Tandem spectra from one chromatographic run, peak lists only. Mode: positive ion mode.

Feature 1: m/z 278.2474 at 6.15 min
<peaks>
(278.2473 100%)
(192.9091 34%)
(210.9299 20%)
(201.1654 16%)
(245.9665 15%)
(213.9281 13%)
(107.0875 12%)
(218.9252 11%)
(160.9989 11%)
(126.0953 10%)
(167.9487 10%)
(174.8816 10%)
(233.2282 10%)
(233.9370 10%)
(215.9255 9%)
(192.8634 9%)
(210.1733 9%)
(135.0839 9%)
(166.0896 8%)
(190.9239 8%)
(256.9589 8%)
</peaks>

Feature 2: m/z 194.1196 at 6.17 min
<peaks>
(194.1212 100%)
(156.8916 15%)
(120.0813 10%)
(160.9454 8%)
(139.0671 8%)
(135.0429 7%)
(157.8878 7%)
(174.8996 7%)
(172.9754 7%)
(154.9641 6%)
(167.0248 6%)
(149.9634 5%)
</peaks>

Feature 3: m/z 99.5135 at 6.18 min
<peaks>
(97.0118 100%)
(96.0126 55%)
(87.0059 37%)
(98.0052 23%)
(86.9955 22%)
(88.0056 21%)
(74.9401 12%)
</peaks>

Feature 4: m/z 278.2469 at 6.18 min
<peaks>
(278.2459 100%)
(215.9324 17%)
(117.0715 9%)
(210.9226 9%)
(100.0731 9%)
(194.9660 9%)
(256.0043 8%)
(119.0844 7%)
(254.9433 7%)
(192.9098 7%)
(262.1754 7%)
(250.8950 7%)
(156.8890 6%)
(213.9310 6%)
(251.9502 6%)
(231.9308 6%)
(256.9503 6%)
(257.8973 6%)
(263.2320 6%)
(228.9342 5%)
(208.8984 4%)
</peaks>

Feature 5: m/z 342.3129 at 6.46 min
<peaks>
(282.2806 100%)
(301.2523 45%)
(283.2792 15%)
(247.2466 14%)
(170.1524 11%)
(265.2548 10%)
(121.1041 8%)
(97.1047 8%)
(282.2360 8%)
(109.1009 7%)
(188.1280 6%)
(128.1039 6%)
(213.2045 6%)
(114.0859 5%)
(301.7556 5%)
(310.2757 5%)
(338.2496 5%)
(178.8665 5%)
(224.2336 5%)
(111.1206 4%)
(283.9224 4%)
(139.1133 4%)
(209.1955 4%)
(295.1678 4%)
(226.2166 4%)
(240.2739 4%)
(149.1401 4%)
(190.0141 4%)
</peaks>

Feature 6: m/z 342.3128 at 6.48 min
<peaks>
(282.2812 100%)
(301.2534 41%)
(283.2823 21%)
(247.2447 8%)
(301.7571 8%)
(265.2564 7%)
(156.1379 5%)
(128.1070 5%)
(302.2583 4%)
(135.1159 4%)
(125.1315 4%)
(184.1713 4%)
(139.1123 4%)
(137.1330 4%)
(111.1127 4%)
(100.0783 3%)
(340.1950 3%)
(83.0879 3%)
(212.1994 3%)
(323.8490 3%)
(99.0080 3%)
(144.9939 3%)
(284.2760 3%)
(338.2310 3%)
(183.9821 2%)
(214.8885 2%)
(294.8633 2%)
(95.0868 2%)
</peaks>

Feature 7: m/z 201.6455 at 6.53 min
<peaks>
(188.1348 100%)
(179.1257 62%)
(190.1357 45%)
(178.9580 41%)
(174.8735 32%)
(199.1337 23%)
(190.1016 20%)
(161.1206 19%)
(132.9503 16%)
(190.2289 15%)
(184.0604 14%)
(189.7718 14%)
(156.0198 12%)
(180.9560 9%)
</peaks>

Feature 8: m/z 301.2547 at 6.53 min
<peaks>
(301.2544 100%)
(282.2775 51%)
(179.1298 27%)
(283.2970 19%)
(258.1385 16%)
(235.8923 15%)
(177.0303 14%)
(97.1038 11%)
(218.8892 10%)
(260.1677 10%)
(151.9389 10%)
(111.1169 9%)
(221.8379 9%)
(272.9276 9%)
(231.1007 8%)
(259.1237 8%)
(238.1124 7%)
(258.9111 7%)
(297.8902 7%)
(258.0386 7%)
(212.2012 6%)
(205.8804 4%)
</peaks>

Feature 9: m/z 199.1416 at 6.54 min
<peaks>
(176.9737 100%)
(190.1373 98%)
(169.8406 65%)
(107.0884 61%)
(135.9584 53%)
(181.1389 40%)
(188.1382 40%)
(181.1673 39%)
(95.0818 37%)
(111.0815 33%)
(175.9022 28%)
(186.8734 25%)
(174.9684 23%)
</peaks>

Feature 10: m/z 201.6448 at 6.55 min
<peaks>
(188.1336 100%)
(179.1318 78%)
(170.1223 50%)
(190.1351 49%)
(161.1201 42%)
(180.2008 40%)
(181.1324 36%)
(178.8053 34%)
(185.1839 34%)
(144.9511 33%)
(128.9530 31%)
(155.9724 27%)
(177.9542 27%)
(132.9588 26%)
(179.1542 23%)
(185.1559 22%)
(157.0493 20%)
(159.9231 19%)
(174.0441 19%)
(117.9334 18%)
(178.9575 18%)
(198.9699 16%)
(194.0868 13%)
</peaks>

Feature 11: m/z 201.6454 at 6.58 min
<peaks>
(179.1340 100%)
(177.9588 79%)
(181.1334 75%)
(149.0821 63%)
(169.8091 54%)
(188.1324 54%)
(145.0994 44%)
(170.1239 44%)
(148.9535 40%)
(190.0526 39%)
(179.1152 37%)
(188.0693 37%)
(186.0736 19%)
</peaks>

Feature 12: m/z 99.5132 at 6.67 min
<peaks>
(97.0113 100%)
(87.0023 46%)
(89.0031 22%)
(90.9492 20%)
</peaks>

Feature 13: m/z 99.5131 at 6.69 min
<peaks>
(88.0056 100%)
(97.0094 89%)
(88.0251 85%)
(96.0099 85%)
(98.0076 84%)
(89.0051 41%)
(74.9414 36%)
(87.0038 36%)
(97.0300 24%)
(97.0879 22%)
</peaks>

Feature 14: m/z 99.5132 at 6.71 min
<peaks>
(97.0103 100%)
(88.0057 32%)
(78.0010 30%)
(89.0028 22%)
(87.0053 16%)
(96.0951 7%)
(74.9322 6%)
</peaks>

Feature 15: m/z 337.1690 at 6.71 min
<peaks>
(337.1666 100%)
(189.0103 34%)
(225.0428 16%)
(157.0069 14%)
(185.0184 14%)
(174.9922 12%)
(223.0311 11%)
(190.0087 11%)
(215.0262 11%)
(169.0152 10%)
(211.0418 10%)
(176.9993 10%)
(229.0128 10%)
(209.0183 9%)
(131.0036 8%)
(173.9976 8%)
(202.0086 8%)
(217.0535 8%)
(310.8472 8%)
(315.0003 8%)
(200.9859 8%)
(253.0414 8%)
(265.0751 8%)
(282.2730 8%)
(326.9094 8%)
(105.0337 7%)
(270.0178 7%)
(292.8714 7%)
</peaks>

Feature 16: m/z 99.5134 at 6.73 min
<peaks>
(97.0095 100%)
(97.0287 45%)
(98.0087 36%)
(87.0097 31%)
(88.0047 25%)
</peaks>

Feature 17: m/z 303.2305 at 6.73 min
<peaks>
(303.2331 100%)
(301.3047 12%)
(122.0813 11%)
(259.1070 11%)
(269.1623 10%)
(240.9955 9%)
(133.9783 9%)
(133.0686 8%)
(203.1400 8%)
(115.0578 7%)
(255.9073 7%)
(290.2284 7%)
(159.0429 7%)
(269.8688 6%)
(297.8896 6%)
(297.9165 6%)
(156.8926 6%)
(217.0774 6%)
(291.0809 6%)
(301.1364 5%)
(287.1770 5%)
(264.1408 5%)
</peaks>

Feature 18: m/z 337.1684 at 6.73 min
<peaks>
(337.1686 100%)
(189.0070 27%)
(225.0373 21%)
(174.9913 21%)
(335.1726 13%)
(170.9956 12%)
(253.0752 11%)
(152.9971 11%)
(157.0152 9%)
(153.0195 9%)
(205.0154 9%)
(191.0014 8%)
(197.0512 8%)
(185.0114 8%)
(143.0018 7%)
(176.9882 7%)
(227.0580 7%)
(239.0601 7%)
(181.0158 7%)
(202.0377 7%)
(127.9847 7%)
(278.2528 7%)
(186.9932 6%)
(331.2180 6%)
(335.0468 6%)
(203.0257 6%)
(213.0068 6%)
(333.8390 6%)
</peaks>

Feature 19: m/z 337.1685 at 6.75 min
<peaks>
(337.1683 100%)
(189.0055 37%)
(185.0107 27%)
(174.9900 16%)
(203.0236 15%)
(154.9998 15%)
(335.1726 11%)
(335.1508 10%)
(253.0695 9%)
(209.0116 9%)
(167.0388 9%)
(249.1118 9%)
(152.9875 8%)
(185.0442 8%)
(205.0502 8%)
(312.8240 8%)
(142.9991 8%)
(199.0024 8%)
(335.2812 8%)
(164.9982 7%)
(207.0712 7%)
(243.0551 7%)
(190.9998 7%)
(217.0434 6%)
(310.8414 6%)
(165.0212 6%)
(103.9574 6%)
(183.0435 6%)
</peaks>

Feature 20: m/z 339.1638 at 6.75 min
<peaks>
(337.1669 100%)
(337.2090 54%)
(189.0076 47%)
(339.1653 38%)
(337.1074 26%)
(140.9841 15%)
(130.9972 15%)
(204.0234 13%)
(148.9923 13%)
(217.0157 13%)
(143.0058 12%)
(310.8450 12%)
(201.0156 12%)
(282.2694 12%)
(167.0387 11%)
(164.9974 11%)
(174.9904 11%)
(263.2255 11%)
(165.0214 10%)
(181.0496 10%)
(225.0217 10%)
(169.0139 10%)
(169.0330 10%)
(239.0285 9%)
(213.0401 9%)
(225.0429 9%)
(184.9895 8%)
(186.9882 8%)
</peaks>

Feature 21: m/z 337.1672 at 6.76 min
<peaks>
(337.1687 100%)
(189.0069 32%)
(203.0221 26%)
(319.1959 21%)
(335.1612 18%)
(176.9881 15%)
(140.9840 15%)
(243.0527 15%)
(227.0403 14%)
(142.9991 13%)
(179.0170 12%)
(253.0825 11%)
(187.0435 11%)
(190.9950 11%)
(131.0030 10%)
(323.2995 10%)
(187.0045 9%)
(201.0075 9%)
(206.0551 9%)
(223.1191 9%)
(329.1150 9%)
(145.0166 9%)
(155.0110 9%)
(185.0162 9%)
(215.0377 9%)
(219.0424 9%)
(135.1138 8%)
(157.0168 8%)
</peaks>

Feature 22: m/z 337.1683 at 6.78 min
<peaks>
(337.1688 100%)
(225.0379 25%)
(157.0145 23%)
(335.1693 18%)
(169.0196 17%)
(181.0149 16%)
(186.9906 16%)
(189.0054 15%)
(185.0305 13%)
(226.0425 12%)
(211.0275 11%)
(131.0115 10%)
(219.0679 10%)
(198.9183 10%)
(305.1062 10%)
(185.0506 9%)
(129.9831 9%)
(191.0021 9%)
(237.0456 9%)
(239.0566 9%)
(271.0992 8%)
(145.0236 8%)
(235.0644 8%)
(223.0337 8%)
(271.8434 8%)
(158.0230 8%)
(203.0057 8%)
(212.0338 8%)
</peaks>

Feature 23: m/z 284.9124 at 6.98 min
<peaks>
(242.2890 100%)
(208.8872 91%)
(238.8832 91%)
(279.9021 81%)
(262.9020 70%)
(280.9085 68%)
(228.9027 63%)
(243.8868 60%)
(256.8935 60%)
(246.9035 53%)
(263.8976 53%)
(282.8703 51%)
(261.9350 49%)
(269.9272 46%)
(135.9703 42%)
(233.8713 42%)
(236.8867 42%)
(192.9079 40%)
(230.8885 40%)
(261.8918 40%)
(280.9428 40%)
(116.9658 39%)
(133.9772 39%)
(156.8889 39%)
(188.8507 39%)
(210.9758 39%)
(118.9689 37%)
(219.8721 37%)
</peaks>

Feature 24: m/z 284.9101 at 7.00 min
<peaks>
(261.8960 100%)
(251.9105 44%)
(228.8906 37%)
(283.2616 37%)
(263.8940 32%)
(115.1043 24%)
(208.8835 23%)
(93.0761 22%)
(259.8925 21%)
(131.1107 20%)
(229.9008 20%)
(246.9091 20%)
(244.8967 19%)
(252.9973 19%)
(262.9103 19%)
(230.8769 18%)
(273.8794 18%)
(100.9862 18%)
(221.2213 18%)
(111.1183 17%)
(184.8845 17%)
(243.1443 17%)
(117.9571 16%)
(116.9735 14%)
(216.9239 14%)
(242.2475 14%)
(283.1138 14%)
(127.0774 13%)
</peaks>

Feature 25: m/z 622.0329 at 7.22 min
<peaks>
(622.0349 100%)
(619.3610 28%)
(492.1992 13%)
(477.9939 12%)
(601.5327 12%)
(139.1099 12%)
(204.9699 11%)
(508.7198 11%)
(377.9951 11%)
(535.6597 11%)
(555.6207 11%)
(425.9980 11%)
(537.6285 11%)
(566.7168 11%)
(269.9340 10%)
(466.2762 10%)
(538.7740 10%)
(249.9274 9%)
(289.9289 9%)
(291.9311 9%)
(351.9352 9%)
(411.6562 9%)
(411.9791 9%)
(453.7180 9%)
(516.6873 9%)
(184.9590 9%)
(229.7443 9%)
(248.9518 9%)
</peaks>

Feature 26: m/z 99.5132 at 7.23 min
<peaks>
(97.0103 100%)
(88.0052 24%)
(96.0097 22%)
(88.0277 17%)
(98.0055 16%)
(92.9492 13%)
</peaks>

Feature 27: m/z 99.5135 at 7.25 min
<peaks>
(97.0098 100%)
(87.0045 34%)
(88.0036 34%)
(89.0099 27%)
(96.0101 27%)
(98.0093 20%)
(97.9830 16%)
(74.9384 9%)
</peaks>

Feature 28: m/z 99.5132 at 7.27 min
<peaks>
(97.0084 100%)
(96.0164 25%)
(79.0186 15%)
(88.0074 11%)
(89.0020 10%)
</peaks>

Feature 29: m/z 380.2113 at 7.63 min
<peaks>
(357.1966 100%)
(203.0238 64%)
(359.1895 61%)
(339.1817 31%)
(341.1799 31%)
(337.1645 25%)
(167.0016 21%)
(157.0144 20%)
(199.0274 19%)
(339.2207 18%)
(190.0213 16%)
(229.0358 15%)
(174.9910 14%)
(191.0054 14%)
(288.0201 14%)
(188.9985 13%)
(333.1379 13%)
(183.0369 12%)
(169.0286 12%)
(187.0223 12%)
(355.1999 12%)
(128.9764 12%)
(239.0622 12%)
(292.8325 12%)
(358.1517 11%)
(185.0092 11%)
(372.8488 10%)
(195.0702 10%)
</peaks>

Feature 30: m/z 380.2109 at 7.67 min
<peaks>
(357.1936 100%)
(339.1858 53%)
(189.0030 45%)
(359.1964 41%)
(341.1759 19%)
(354.1849 18%)
(167.0393 17%)
(185.0420 17%)
(333.8567 16%)
(131.0040 16%)
(195.0712 15%)
(169.0348 15%)
(188.0127 14%)
(190.0094 14%)
(153.9945 14%)
(165.0965 13%)
(167.0163 13%)
(213.0448 13%)
(339.1203 13%)
(165.0264 12%)
(207.0694 12%)
(211.0796 12%)
(177.0048 12%)
(340.1915 12%)
(358.1977 12%)
(157.0368 11%)
(192.9796 11%)
(199.0289 11%)
</peaks>

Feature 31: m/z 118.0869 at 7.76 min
<peaks>
(118.0866 100%)
(76.9314 5%)
</peaks>

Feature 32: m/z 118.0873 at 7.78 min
<peaks>
(118.0863 100%)
(104.9424 2%)
</peaks>

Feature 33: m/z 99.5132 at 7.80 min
<peaks>
(97.0111 100%)
(88.0051 61%)
(96.0104 41%)
(78.9954 29%)
(89.0049 20%)
</peaks>

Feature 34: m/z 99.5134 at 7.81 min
<peaks>
(97.0111 100%)
(96.0089 18%)
(88.0048 11%)
(89.0023 9%)
(74.9375 5%)
</peaks>

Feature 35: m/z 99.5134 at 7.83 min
<peaks>
(97.0101 100%)
(87.0040 14%)
(78.9991 12%)
(96.0092 11%)
(79.9992 11%)
(88.0047 9%)
</peaks>

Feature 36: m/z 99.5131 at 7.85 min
<peaks>
(97.0099 100%)
(88.0046 78%)
(88.0226 22%)
(92.9492 17%)
(96.0114 16%)
(87.0058 13%)
</peaks>

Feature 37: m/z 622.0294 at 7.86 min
<peaks>
(622.0281 100%)
(233.1891 13%)
(440.4007 11%)
(620.3641 11%)
(552.6941 10%)
(382.8043 9%)
(545.9983 9%)
(425.2934 9%)
(446.8711 9%)
(160.9819 9%)
(228.9145 9%)
(455.9894 8%)
(539.1318 8%)
(153.9359 8%)
(270.0890 8%)
(331.9468 8%)
(370.9457 8%)
(570.7614 8%)
(618.4175 8%)
(475.6844 8%)
(133.9685 7%)
(337.1026 7%)
(393.9728 7%)
(560.5308 7%)
(586.8005 7%)
(381.8177 7%)
(573.3458 7%)
(247.9356 7%)
</peaks>

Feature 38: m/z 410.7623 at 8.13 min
<peaks>
(343.1957 100%)
(410.7628 59%)
(344.1953 48%)
(357.1943 34%)
(361.2009 32%)
(351.0396 30%)
(163.0183 24%)
(184.8956 20%)
(407.7544 18%)
(393.2002 17%)
(368.9572 17%)
(346.2387 16%)
(124.9877 14%)
(264.0960 14%)
(339.2283 14%)
(209.0116 13%)
(334.9677 13%)
(313.1856 13%)
(376.8335 13%)
(409.0549 13%)
(83.0216 12%)
(125.0012 12%)
(157.9982 12%)
(193.0428 12%)
(258.9029 12%)
(261.8934 12%)
(379.2018 11%)
(181.0266 11%)
</peaks>

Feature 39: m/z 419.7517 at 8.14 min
<peaks>
(184.0763 100%)
(165.0025 45%)
(229.0474 41%)
(86.0946 40%)
(317.7953 34%)
(181.0253 28%)
(290.1252 27%)
(206.9852 26%)
(393.3111 26%)
(95.0880 25%)
(239.0311 25%)
(331.8155 24%)
(358.1521 23%)
(167.9815 23%)
(205.0182 21%)
(111.0780 20%)
(120.8961 20%)
(367.1549 20%)
(193.0100 20%)
(304.8154 20%)
(409.2761 20%)
(206.0527 19%)
(361.1658 19%)
(171.0388 18%)
(185.0145 18%)
(342.8012 18%)
(351.6924 18%)
(399.7665 18%)
</peaks>

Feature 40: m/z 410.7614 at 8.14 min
<peaks>
(410.7625 100%)
(343.1984 92%)
(361.2093 86%)
(139.9794 18%)
(173.0055 17%)
(362.2033 17%)
(154.0014 15%)
(163.0155 15%)
(346.2077 14%)
(183.0441 14%)
(198.9680 14%)
(247.1052 13%)
(385.1907 13%)
(331.2233 13%)
(180.9906 12%)
(363.1982 12%)
(386.8295 12%)
(386.2133 12%)
(392.8162 12%)
(184.0754 11%)
(368.9929 11%)
(197.0453 10%)
(265.2135 10%)
(294.8404 10%)
(330.7780 10%)
(379.8257 10%)
(124.9995 10%)
(170.9943 10%)
</peaks>

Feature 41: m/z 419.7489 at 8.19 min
<peaks>
(361.1703 100%)
(184.0749 76%)
(292.0890 44%)
(195.0341 39%)
(185.0076 36%)
(163.0168 35%)
(363.1895 32%)
(286.9037 29%)
(358.1669 28%)
(157.9170 26%)
(204.0255 26%)
(329.1807 26%)
(195.0691 25%)
(237.0413 23%)
(265.0659 22%)
(159.0171 21%)
(333.2246 21%)
(391.8272 21%)
(132.0338 20%)
(162.1339 20%)
(387.2856 20%)
(405.1809 20%)
(302.8130 19%)
(363.1605 19%)
(383.8455 19%)
(209.0261 19%)
(277.0878 19%)
(359.1551 19%)
</peaks>

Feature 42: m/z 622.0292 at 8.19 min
<peaks>
(622.0289 100%)
(619.3793 11%)
(620.3834 11%)
(581.5844 10%)
(540.0087 10%)
(244.9271 9%)
(558.0305 8%)
(608.9682 8%)
(582.2399 8%)
(618.4194 7%)
(300.9954 7%)
(406.9293 7%)
(316.7686 6%)
(331.9529 6%)
(413.9817 6%)
(558.6271 6%)
(570.6582 6%)
(563.0236 6%)
(291.0929 6%)
(424.7674 6%)
(543.7927 6%)
(557.0177 6%)
(560.8903 5%)
(185.9812 5%)
(449.2118 5%)
(243.9265 5%)
(208.9049 5%)
(462.7400 5%)
</peaks>

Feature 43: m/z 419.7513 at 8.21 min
<peaks>
(361.1632 100%)
(184.0752 85%)
(408.7678 78%)
(359.1722 69%)
(264.0643 59%)
(367.1879 59%)
(351.7048 57%)
(186.9979 53%)
(164.0179 49%)
(181.0061 49%)
(202.0394 47%)
(301.1069 47%)
(339.2146 46%)
(336.7151 44%)
(364.2700 44%)
(239.0537 43%)
(266.7806 43%)
(239.2414 41%)
(276.0258 41%)
(375.2371 41%)
(181.0506 40%)
(198.9937 40%)
(203.0071 40%)
(238.1077 40%)
(269.0529 40%)
(276.1233 40%)
(144.0047 38%)
(203.0224 38%)
</peaks>

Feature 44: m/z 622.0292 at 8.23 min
<peaks>
(622.0291 100%)
(619.3732 21%)
(619.2913 13%)
(540.0099 11%)
(559.6269 8%)
(620.3671 8%)
(413.9755 7%)
(553.3558 7%)
(460.7729 7%)
(425.7606 7%)
(415.9748 6%)
(528.7620 6%)
(393.9677 6%)
(258.8391 6%)
(329.9577 6%)
(245.9891 6%)
(477.9930 6%)
(83.0217 5%)
(223.0229 5%)
(512.7487 5%)
(263.9547 5%)
(462.0592 5%)
(505.3593 5%)
(525.9382 5%)
(557.6249 5%)
(561.7190 5%)
(247.9440 5%)
(397.4106 5%)
</peaks>

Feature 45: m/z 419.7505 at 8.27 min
<peaks>
(184.0740 100%)
(361.1729 53%)
(217.0535 47%)
(86.0982 43%)
(249.0426 40%)
(358.1783 36%)
(363.1791 30%)
(223.0900 29%)
(225.0413 28%)
(262.3270 28%)
(141.9794 27%)
(192.0094 27%)
(234.1069 27%)
(384.2069 27%)
(398.1465 27%)
(316.9574 25%)
(77.0250 24%)
(365.1693 24%)
(207.0670 23%)
(358.2297 23%)
(107.9667 22%)
(145.0000 22%)
(167.0367 21%)
(168.9984 21%)
(181.0147 21%)
(218.0221 21%)
(248.9354 21%)
(125.0017 20%)
</peaks>

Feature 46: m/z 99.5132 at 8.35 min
<peaks>
(97.0106 100%)
(88.0047 28%)
(98.0084 16%)
(88.0231 15%)
(96.9809 12%)
(87.0056 10%)
(89.0018 8%)
</peaks>

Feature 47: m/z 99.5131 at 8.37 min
<peaks>
(97.0095 100%)
(88.0058 20%)
(91.0290 19%)
(92.9486 15%)
(78.9983 14%)
(98.0080 12%)
(90.9469 10%)
</peaks>

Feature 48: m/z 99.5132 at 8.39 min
<peaks>
(97.0102 100%)
(98.0090 36%)
(88.0006 14%)
(97.1203 12%)
(88.9997 10%)
(97.0568 8%)
</peaks>

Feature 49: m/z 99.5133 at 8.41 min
<peaks>
(97.0117 100%)
(88.0042 33%)
(88.0571 19%)
(88.0957 9%)
</peaks>

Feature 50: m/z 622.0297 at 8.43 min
<peaks>
(622.0291 100%)
(619.3726 15%)
(97.0995 10%)
(448.7299 9%)
(393.9773 7%)
(185.9500 6%)
(513.0554 6%)
(604.6296 6%)
(620.4469 6%)
(316.8706 6%)
(431.4395 6%)
(443.7968 6%)
(513.5285 6%)
(525.7130 6%)
(240.9589 5%)
(424.7769 5%)
(477.9937 5%)
(508.0375 5%)
(212.0672 5%)
(351.9551 5%)
(377.9811 5%)
(395.9293 5%)
(433.3381 5%)
(537.6613 5%)
(598.8174 5%)
(245.9330 5%)
(450.7119 5%)
(474.1374 5%)
</peaks>

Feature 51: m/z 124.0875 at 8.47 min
<peaks>
(124.0881 100%)
(84.0473 13%)
(116.9713 8%)
(115.9575 8%)
(100.0300 6%)
</peaks>

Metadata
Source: Mus musculus
Instrument: maXis
Study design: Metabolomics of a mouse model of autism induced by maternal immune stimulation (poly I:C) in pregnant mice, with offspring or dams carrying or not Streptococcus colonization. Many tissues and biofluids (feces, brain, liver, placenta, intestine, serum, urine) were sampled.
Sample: material: serum; treatment: saline, Streptococcus
Study: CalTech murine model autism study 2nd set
